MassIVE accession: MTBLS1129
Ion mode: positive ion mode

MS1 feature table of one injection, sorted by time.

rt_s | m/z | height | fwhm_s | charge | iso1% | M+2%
121 | 236.073 | 7.7e3 | 14 | - | - | -
121 | 515.763 | 4.0e3 | 2 | - | - | -
121 | 548.732 | 3.9e3 | 2 | - | - | -
121 | 414.730 | 3.5e3 | 2 | - | - | -
121 | 198.939 | 1.4e4 | 2 | - | - | -
121 | 88.022 | 1.2e4 | 1 | - | - | -
121 | 151.035 | 9.4e3 | 87 | - | - | -
121 | 350.837 | 9.2e3 | 2 | - | - | -
121 | 231.909 | 9.1e3 | 30 | - | - | -
121 | 77.038 | 8.6e3 | 2 | - | - | -
121 | 280.096 | 7.8e3 | 2 | - | - | -
121 | 100.110 | 7.2e3 | 2 | - | - | -
121 | 221.093 | 5.9e3 | 1 | - | - | -
121 | 86.096 | 3.4e3 | 2 | - | - | -
121 | 272.933 | 5.9e3 | 23 | - | - | -
121 | 257.979 | 5.7e3 | 9 | - | - | -
121 | 302.676 | 4.4e3 | 2 | - | - | -
121 | 420.191 | 4.3e3 | 2 | - | - | -
121 | 398.207 | 3.8e3 | 2 | - | - | -
122 | 332.194 | 9.1e3 | 2 | 1 | 17 | -
122 | 315.679 | 6.4e3 | 2 | 1 | 17 | -
122 | 273.176 | 4.6e3 | 2 | - | - | -
122 | 445.276 | 4.2e3 | 2 | - | - | -
122 | 129.979 | 4.1e3 | 33 | - | - | -
122 | 427.223 | 2.2e4 | 2 | 2 | 48 | -
122 | 272.679 | 1.2e4 | 2 | - | - | -
122 | 353.194 | 7.0e3 | 2 | 2 | 39 | -
122 | 348.103 | 1.7e4 | 2 | 1 | 14 | -
123 | 185.022 | 7.7e3 | 73 | - | - | -
123 | 392.191 | 3.1e3 | 2 | 1 | 31 | -
123 | 202.014 | 4.8e3 | 133 | - | - | -
123 | 411.200 | 3.2e3 | 2 | - | - | -
124 | 481.206 | 6.0e3 | 3 | 2 | 48 | -
124 | 448.235 | 5.2e3 | 2 | - | - | -
124 | 311.124 | 3.8e3 | 2 | - | - | -
124 | 446.907 | 4.8e3 | 3 | - | - | -
124 | 218.977 | 4.2e3 | 3 | - | - | -
124 | 295.128 | 4.2e3 | 2 | - | - | -
125 | 218.151 | 6.4e3 | 11 | - | - | -
125 | 434.240 | 5.6e3 | 2 | - | - | -
